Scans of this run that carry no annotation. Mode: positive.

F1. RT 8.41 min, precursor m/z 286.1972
[146.0990, 14]|[172.0593, 14]|[175.0632, 100]|[186.0570, 50]|[187.0623, 11]|[188.0699, 16]|[189.0815, 16]|[198.0999, 9]|[204.1013, 12]|[213.0854, 9]|[241.0797, 21]|[284.3333, 24]

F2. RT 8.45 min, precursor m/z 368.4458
[291.0841, 73]|[304.2686, 92]|[324.3307, 100]|[340.3215, 73]|[366.3762, 73]

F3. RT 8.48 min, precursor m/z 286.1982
[129.0539, 10]|[132.0836, 10]|[146.0631, 12]|[147.0645, 19]|[159.0734, 17]|[175.0664, 76]|[186.0573, 100]|[187.0598, 17]|[188.0708, 44]|[200.0815, 9]|[202.0968, 18]|[219.9207, 11]|[284.1658, 11]|[284.3451, 22]

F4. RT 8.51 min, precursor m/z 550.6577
[239.0928, 9]|[240.0991, 10]|[271.0405, 8]|[281.9992, 14]|[286.1782, 12]|[296.3322, 8]|[298.3475, 100]|[299.3521, 14]|[300.3558, 9]|[321.1619, 16]|[326.3916, 8]|[396.3672, 11]|[509.3486, 11]|[548.6052, 11]

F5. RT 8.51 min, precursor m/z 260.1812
[130.0655, 13]|[147.0695, 100]|[160.0844, 16]|[175.0642, 97]|[176.0691, 38]|[186.0550, 25]|[188.0789, 28]|[190.0892, 19]|[258.1747, 13]

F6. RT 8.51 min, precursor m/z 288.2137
[147.0673, 10]|[158.0586, 14]|[174.0499, 15]|[175.0650, 56]|[176.0403, 10]|[186.0569, 46]|[187.0558, 16]|[188.0715, 37]|[192.0562, 9]|[200.0678, 10]|[224.0989, 11]|[228.1435, 10]|[237.1552, 11]|[286.1840, 100]

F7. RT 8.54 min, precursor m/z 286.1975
[147.0737, 9]|[159.0766, 21]|[161.0618, 9]|[162.0582, 10]|[174.0621, 16]|[175.0635, 51]|[176.0692, 15]|[184.0743, 9]|[186.0573, 100]|[188.0756, 30]|[189.0802, 12]|[201.0789, 27]|[202.0861, 10]|[215.0516, 12]

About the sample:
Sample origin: Pseudomonas aeruginosa
Instrument: microTOF LC
Run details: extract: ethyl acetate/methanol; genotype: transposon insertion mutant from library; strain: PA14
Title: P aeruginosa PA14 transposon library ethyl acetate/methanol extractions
